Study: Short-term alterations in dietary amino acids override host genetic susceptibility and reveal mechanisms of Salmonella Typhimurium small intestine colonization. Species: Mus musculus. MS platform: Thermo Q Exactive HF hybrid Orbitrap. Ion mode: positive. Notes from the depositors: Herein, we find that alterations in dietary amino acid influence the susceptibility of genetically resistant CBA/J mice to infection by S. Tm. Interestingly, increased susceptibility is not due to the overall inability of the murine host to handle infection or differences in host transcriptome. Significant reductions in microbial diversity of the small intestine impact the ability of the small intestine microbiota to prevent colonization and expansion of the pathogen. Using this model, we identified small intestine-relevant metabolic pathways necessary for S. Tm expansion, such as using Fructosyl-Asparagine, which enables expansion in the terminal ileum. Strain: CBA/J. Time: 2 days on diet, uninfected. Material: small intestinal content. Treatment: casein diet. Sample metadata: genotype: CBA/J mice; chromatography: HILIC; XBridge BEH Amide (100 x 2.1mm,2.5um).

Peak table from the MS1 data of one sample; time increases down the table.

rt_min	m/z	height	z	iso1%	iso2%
6.51	413.124	1.2e6	1	15	-
6.51	524.269	1.1e6	1	22	4
6.51	514.227	5.2e5	1	28	-
6.52	118.086	1.3e6	-	-	-
6.52	502.287	5.8e5	-	-	-
6.52	182.081	3.9e5	-	-	-
6.52	246.145	1.9e6	1	10	-
6.52	295.129	1.5e6	1	15	-
6.52	420.187	6.9e5	1	23	-
6.53	442.170	6.1e5	1	21	-
6.53	154.162	5.0e5	-	-	-
6.54	268.127	2.6e6	1	12	-
6.54	389.239	9.4e5	1	20	-
6.54	461.260	4.5e5	1	21	-
6.54	147.121	3.9e5	-	-	-
6.56	411.221	1.3e6	-	-	-
6.56	347.095	6.7e5	1	18	-
6.57	171.169	1.9e6	-	-	-
6.58	275.100	4.5e5	1	16	-
6.58	494.812	3.4e5	1	15	-
6.59	353.179	1.1e6	1	20	-
6.59	630.336	8.0e5	1	15	-
6.59	672.294	6.2e5	1	30	-
6.59	634.338	4.7e5	-	-	-
6.59	462.232	1.3e6	1	21	-
6.59	733.351	3.2e5	1	32	-
6.60	241.116	2.7e6	1	10	-
6.61	187.079	1.5e6	1	9	-
6.62	267.134	1.4e6	1	15	-
6.62	397.169	3.7e5	-	-	-
6.63	198.097	2.4e6	-	-	-
6.63	171.169	1.3e6	-	-	-
6.63	251.106	7.0e5	1	11	6
6.63	367.142	6.5e5	1	16	-
6.63	345.213	3.8e5	1	18	-
6.63	334.197	3.4e5	1	18	-
6.64	253.118	2.6e6	1	14	-
6.64	332.181	7.2e5	1	21	-
6.64	427.255	5.2e5	-	-	-
6.64	92.037	5.2e5	-	-	-
6.64	538.206	4.2e5	1	26	-
6.65	294.003	1.4e6	-	-	-
6.66	375.187	1.4e6	-	-	-
6.66	180.087	2.5e6	1	7	-
6.66	884.438	7.8e5	2	109	-
6.66	203.048	7.2e5	-	-	-
6.66	203.047	6.9e5	-	-	-
6.66	895.429	6.6e5	2	103	-
6.66	145.050	5.3e5	-	-	-
6.66	290.076	5.0e5	-	-	-
6.66	120.081	3.9e5	1	11	-
6.66	163.060	3.3e5	-	-	-
6.66	400.154	3.2e5	1	24	-
6.66	446.261	1.3e6	-	-	-
6.66	290.171	1.2e6	-	-	-
6.66	302.171	1.1e6	1	17	-
6.66	440.250	1.0e6	1	22	-
6.66	85.029	6.4e5	-	-	-
6.66	587.340	4.9e5	1	37	-
6.66	295.158	3.7e5	-	-	-
6.67	324.155	1.1e6	1	20	-
6.67	97.029	3.2e5	-	-	-
6.67	414.045	1.7e6	-	-	-
6.67	373.281	6.0e5	1	22	-
6.67	299.062	3.6e5	-	-	-
6.68	344.182	9.3e5	1	19	-
6.68	203.059	4.2e5	-	-	-
6.68	173.092	7.8e5	-	-	-
6.69	294.155	2.5e6	-	-	-
6.69	311.179	3.2e5	-	-	-
6.69	247.129	9.8e5	-	-	-
6.69	276.144	6.2e5	1	14	-
6.70	461.260	1.3e6	1	23	4
6.70	264.108	3.6e5	1	12	-
6.70	310.176	1.9e6	-	-	-
6.70	349.150	7.4e5	1	17	-
6.70	602.303	6.7e5	1	26	-
6.70	245.077	5.5e5	1	10	-
6.70	422.213	3.6e5	-	-	-
6.70	489.255	3.5e5	1	23	-
6.70	333.156	1.2e6	1	21	-
6.70	203.047	6.4e5	-	-	-
6.70	620.295	5.5e5	2	60	-
6.70	833.415	5.2e5	1	40	11
6.71	175.108	2.6e6	-	-	-
6.71	207.080	8.8e5	1	8	4
6.72	118.086	1.3e6	-	-	-
6.72	354.166	8.6e5	-	-	-
6.72	624.285	6.3e5	1	26	-
6.72	392.181	4.1e5	1	18	-
6.72	404.193	4.1e5	-	-	-
6.73	175.108	2.5e6	1	8	-
6.73	334.140	1.3e6	1	20	-
6.73	203.048	6.7e5	-	-	-
6.73	251.106	6.3e5	-	-	-
6.73	230.096	4.6e5	-	-	-
6.73	347.095	5.5e5	1	12	-
6.73	644.361	4.7e5	1	27	-
6.73	376.148	3.6e5	1	27	-
6.74	141.066	7.1e5	1	7	-
6.74	197.090	2.3e6	1	9	-
6.75	551.282	1.7e6	1	27	4
6.75	171.169	8.4e5	-	-	-
6.76	252.078	3.3e5	-	-	-
6.76	293.063	5.1e5	1	11	-
6.77	753.336	3.6e5	1	35	-
6.77	127.050	4.4e5	-	-	-
6.80	731.354	1.8e6	1	39	8
6.80	312.153	1.5e6	1	13	-
6.80	608.282	5.1e5	1	31	8
6.80	148.043	2.8e6	-	-	-
6.80	318.166	7.9e5	-	-	-
6.80	245.948	4.5e5	-	-	-
6.81	284.160	8.3e5	1	14	-
6.81	488.250	5.6e5	-	-	-
6.81	495.329	5.3e5	1	22	-
6.81	190.107	3.3e5	1	11	-
6.81	290.171	9.7e5	1	16	-
6.81	127.050	9.3e5	-	-	-
6.81	208.118	7.8e5	1	10	-
6.81	117.066	5.7e5	-	-	-
6.81	294.145	5.5e5	1	16	-
6.81	376.154	3.4e5	1	16	-
6.81	144.009	3.3e5	-	-	-
6.82	223.966	4.7e5	-	-	-
6.82	358.197	3.4e5	1	17	-
6.82	346.091	2.3e6	-	-	-
6.82	377.192	1.2e6	1	19	-
6.82	134.081	3.5e5	1	6	-
6.83	294.155	2.5e6	1	11	-
6.83	102.128	4.2e5	-	-	-
6.83	120.011	1.0e6	-	-	-
6.83	625.918	6.0e5	1	14	30
6.83	276.144	5.6e5	1	12	-
6.83	283.129	3.2e5	1	13	-
6.84	214.127	1.5e6	-	-	-
6.84	203.980	2.1e6	-	-	-
6.84	118.086	1.1e6	-	-	-
6.85	826.895	3.3e5	-	-	-
6.86	102.128	5.0e5	-	-	-
6.86	202.987	1.0e6	-	-	-
6.87	219.010	2.7e6	-	-	-
6.87	323.003	1.3e6	1	6	14
6.87	120.011	1.7e6	1	4	5
6.87	202.983	4.3e5	-	-	-
6.88	332.181	1.3e6	-	-	-
6.88	620.963	1.1e6	-	-	-
6.88	821.939	5.1e5	1	23	37
6.88	319.140	4.1e5	1	16	-
6.88	616.819	1.2e6	2	73	-
6.90	312.111	4.9e5	-	-	-
6.90	212.103	3.9e5	1	14	-
6.90	176.092	3.2e5	-	-	-
6.90	577.261	5.8e5	1	29	6
6.90	266.069	3.8e5	-	-	-
6.91	247.140	8.6e5	1	11	-
6.91	192.032	4.8e5	-	-	-
6.91	122.027	6.4e5	1	5	-
6.94	240.036	1.9e6	1	8	9
6.94	295.129	2.5e6	1	15	-
6.94	276.155	1.0e6	1	12	-
6.94	192.033	7.1e5	-	-	-
6.94	260.160	6.9e5	1	11	-
6.94	303.166	6.6e5	1	13	-
6.94	395.192	3.4e5	1	22	-
6.94	258.108	1.9e6	1	11	3
6.95	342.129	1.1e6	1	16	-
6.95	317.182	5.7e5	-	-	-
6.95	281.113	3.5e5	1	18	-
6.96	132.077	2.5e6	-	-	-
6.96	229.118	1.9e6	1	11	-
6.96	280.090	8.0e5	1	10	-
6.96	269.111	4.8e5	1	12	-
6.97	278.117	6.7e5	1	13	-
6.97	298.137	3.6e5	1	14	-
6.97	277.089	1.2e6	1	10	-
6.97	228.134	8.4e5	1	11	-
6.98	268.127	1.3e6	1	11	-
6.99	90.055	4.0e5	-	-	-
7.00	377.214	6.7e5	1	14	-
7.01	154.059	1.1e6	-	-	-
7.02	136.048	8.0e5	-	-	-
7.02	90.055	1.1e6	-	-	-
7.02	575.303	6.1e5	1	29	7
7.02	217.130	6.0e5	-	-	-
7.02	856.440	3.3e5	-	-	-
7.02	219.134	5.5e5	1	16	-
7.03	290.171	3.4e5	-	-	-
7.03	114.066	6.4e5	-	-	-
7.05	634.283	3.4e5	1	34	-
7.05	136.048	1.2e6	1	5	-
7.05	132.462	3.6e5	-	-	-
7.05	133.074	1.9e6	1	5	-
7.05	320.181	1.3e6	1	15	-
7.05	285.128	9.3e5	1	11	-
7.05	114.066	7.6e5	-	-	-
7.05	293.205	4.2e5	-	-	-
7.05	416.197	4.0e5	-	-	-
7.05	131.693	3.5e5	-	-	-
7.06	154.059	2.2e6	-	-	-
7.06	423.271	7.5e5	-	-	-
7.06	525.285	3.7e5	1	16	-
7.06	264.143	3.6e5	1	12	-
7.06	205.118	9.7e5	-	-	-
7.06	126.103	5.7e5	-	-	-
7.07	857.430	3.8e5	1	41	18
7.08	494.811	4.5e5	-	-	-
7.08	292.202	2.7e6	-	-	-
7.08	205.118	1.0e6	1	10	-
7.08	658.413	5.6e5	1	34	-
7.08	576.287	3.9e5	1	35	-
7.09	154.059	2.0e6	1	6	-
7.09	245.074	8.1e5	-	-	-
7.10	198.089	3.8e5	-	-	-
7.11	245.074	1.1e6	-	-	-
7.12	387.271	9.7e5	1	19	-
7.12	114.066	4.8e5	-	-	-
7.13	534.806	2.1e6	2	49	-
7.13	147.022	5.3e5	-	-	-
7.13	264.101	6.6e5	1	15	6
7.14	568.291	7.7e5	1	33	-
7.14	232.129	2.2e6	1	11	-
7.14	286.083	7.6e5	1	10	5
7.14	276.155	7.2e5	1	13	-
7.15	254.111	2.9e6	1	11	-
7.15	298.137	8.5e5	1	15	-
7.15	704.382	8.2e5	-	-	-
7.16	303.130	1.2e6	-	-	-
7.16	132.066	4.7e5	-	-	-
7.16	726.364	9.1e5	1	37	9
7.16	467.250	5.8e5	-	-	-
7.16	203.053	3.7e5	-	-	-
7.17	578.291	5.6e5	1	24	-
7.17	187.108	4.8e5	1	9	-
7.18	453.123	5.5e5	1	19	-
7.18	431.141	5.2e5	1	18	-
7.18	333.106	3.3e5	1	14	-
7.19	118.061	4.1e5	-	-	-
7.19	311.124	8.2e5	1	16	-
7.19	269.111	3.4e5	1	11	-
7.19	342.156	1.1e6	1	18	-
7.19	314.171	1.0e6	1	16	-
7.19	342.166	6.9e5	1	18	-
7.19	550.262	4.2e5	1	25	-
7.19	377.192	4.0e5	1	19	-
7.19	531.277	4.0e5	1	24	-
7.19	212.103	3.6e5	-	-	-
7.20	247.129	1.2e6	1	13	-
7.20	468.219	3.5e5	1	18	-
7.21	310.186	3.7e5	-	-	-
7.21	297.156	4.7e5	1	15	-
7.21	325.148	3.8e5	-	-	-
7.22	658.377	6.4e5	1	35	6
7.22	310.140	5.9e5	1	15	-
7.22	680.359	5.5e5	1	29	-
7.23	303.145	3.4e6	-	-	-
7.23	578.260	4.9e5	-	-	-
7.23	312.111	3.3e5	-	-	-
7.24	189.123	1.2e6	-	-	-
7.24	118.086	8.8e5	-	-	-
7.24	304.149	6.5e5	-	-	-
7.24	600.242	4.1e5	1	24	-
7.24	426.154	3.6e5	1	19	-
7.24	448.136	3.5e5	-	-	-
7.24	496.288	3.4e5	1	26	-
7.25	118.086	8.8e5	-	-	-
7.26	534.277	8.2e5	-	-	-
7.26	189.123	1.9e6	1	9	2
7.26	269.113	7.3e5	1	13	-
7.26	259.093	4.2e5	1	11	-
7.27	348.176	4.4e5	1	17	-
7.27	173.092	1.7e6	-	-	-
7.28	132.077	2.7e6	-	-	-
7.29	189.123	2.1e6	-	-	-
7.29	132.077	2.4e6	-	-	-
7.29	376.171	6.7e5	-	-	-
7.29	306.166	5.0e5	1	15	-
7.29	203.114	3.2e5	-	-	-
7.30	173.092	2.3e6	1	7	-
7.30	563.317	4.8e5	-	-	-
7.30	217.118	3.3e6	-	-	-
7.31	467.298	4.6e5	1	26	-
7.32	118.086	8.6e5	-	-	-
7.32	337.112	6.3e5	1	13	-
7.32	320.182	6.2e5	1	15	-
7.32	129.102	4.0e5	-	-	-
7.32	315.130	3.5e5	1	14	-
7.33	494.811	4.6e5	1	13	-
7.34	296.124	5.5e5	1	15	-
7.34	318.106	4.7e5	1	12	-
7.35	244.129	4.2e5	-	-	-
7.37	387.151	3.3e5	1	16	-
7.37	120.065	1.8e6	-	-	-
7.38	247.129	8.8e5	1	11	-
7.40	161.092	9.5e5	1	7	-
7.40	316.150	3.5e5	-	-	-
7.40	276.155	2.1e6	1	12	-
7.40	347.192	6.0e5	1	16	-
7.40	164.029	3.2e5	-	-	-
7.41	369.174	8.5e5	1	17	-
7.41	298.137	7.3e5	-	-	-
7.41	456.318	5.9e5	-	-	-
7.41	431.213	5.8e5	1	23	-
7.41	757.387	4.3e5	-	-	-
7.41	447.158	3.5e5	1	18	-
7.41	484.240	4.1e5	-	-	-
7.42	262.140	5.2e5	1	17	-
7.42	233.113	1.2e6	1	10	-
7.42	132.077	1.2e6	-	-	-
7.42	110.071	3.2e5	-	-	-
7.43	366.213	1.4e6	-	-	-
7.43	509.148	8.7e5	1	17	5
7.43	284.122	7.2e5	1	10	-
7.43	254.111	4.8e5	1	13	-
7.43	496.238	3.5e5	1	21	-
7.44	283.140	9.5e5	1	11	-
7.44	232.129	6.7e5	1	9	-
7.44	255.095	4.0e5	1	12	-
7.44	379.164	3.4e5	-	-	-
7.44	102.055	3.6e6	-	-	-
7.44	303.166	3.6e5	-	-	-
7.45	74.060	3.1e6	1	4	-
7.45	292.202	1.8e6	1	16	-
7.45	355.159	1.1e6	1	14	-
7.46	121.069	1.0e6	-	-	-
7.46	205.118	2.3e6	1	10	-
7.46	279.101	1.6e6	1	11	6
7.46	262.128	4.0e5	-	-	-
7.46	423.197	3.2e5	-	-	-
7.47	373.281	1.2e6	1	19	-
7.47	652.366	5.5e5	-	-	-
7.47	458.251	4.0e5	-	-	-
7.47	280.139	1.5e6	-	-	-
7.47	175.071	1.7e6	-	-	-
7.47	322.080	4.5e5	1	12	18
7.48	288.155	4.9e5	1	14	-
7.48	148.043	1.4e6	-	-	-
7.48	112.050	3.5e5	-	-	-
7.48	407.159	3.2e5	1	18	-
7.50	224.113	1.5e6	-	-	-
7.50	306.166	8.2e5	1	13	-
7.50	328.148	5.1e5	1	14	-
7.50	562.225	4.7e5	1	23	-
7.50	584.207	4.3e5	-	-	-
7.51	470.222	4.7e5	-	-	-
7.51	329.182	4.0e5	1	16	-
7.51	203.053	3.7e5	1	8	-
7.52	593.290	9.2e5	1	27	-
7.52	571.308	7.5e5	1	26	5
7.52	401.203	3.5e5	-	-	-
7.53	76.039	3.6e6	1	3	-
7.53	438.196	8.0e5	1	19	-
7.53	331.197	4.2e5	1	16	-
7.54	315.177	1.1e6	1	15	-
7.54	405.228	9.5e5	1	18	-
7.54	118.086	9.2e5	-	-	-
7.54	311.132	8.2e5	1	13	-
7.54	347.156	2.0e6	1	14	-
7.54	369.138	2.0e6	1	14	-
7.54	333.177	9.4e5	-	-	-
7.54	350.101	6.3e5	1	13	-
7.54	710.372	6.0e5	2	73	-
7.54	353.179	4.1e5	1	15	-
7.54	502.251	3.4e5	-	-	-
7.54	264.101	8.1e5	1	9	4
7.54	477.219	7.3e5	-	-	-
7.54	175.108	4.8e5	1	9	-
7.55	310.140	1.2e6	1	15	-
7.55	375.187	5.0e5	1	18	-
7.55	289.151	3.7e5	1	12	-
7.55	618.346	7.0e5	1	29	8
7.55	640.327	6.2e5	-	-	-
7.55	332.122	5.1e5	-	-	-
7.55	857.431	5.1e5	1	45	12
7.56	246.145	6.8e5	1	12	-
7.56	401.287	4.1e5	-	-	-
7.56	528.266	1.2e6	1	23	4
7.57	600.314	3.6e5	1	32	-
7.58	371.156	4.4e5	1	15	-
7.58	561.251	3.7e5	1	20	-
7.58	393.138	9.9e5	1	17	-
7.58	240.095	6.7e5	1	9	-
7.58	750.378	5.5e5	2	76	-
7.59	347.192	6.0e5	1	17	-
7.60	408.185	7.7e5	-	-	-
7.60	377.203	3.3e5	1	16	-
7.60	311.124	1.3e6	1	15	-
7.61	284.122	3.2e5	1	13	-
7.61	262.140	4.1e5	-	-	-
7.62	348.176	5.6e5	-	-	-
7.63	334.161	9.9e5	1	14	-
7.63	509.148	3.8e5	1	22	-
7.64	572.220	5.4e5	1	26	5
7.64	356.143	5.0e5	1	17	-
7.64	386.203	4.7e5	-	-	-
7.64	191.103	1.8e6	1	8	-
7.65	213.085	7.1e5	1	8	-
7.65	218.125	6.0e5	1	9	-
7.67	231.098	4.3e5	1	12	-
7.67	453.282	1.4e6	1	22	3
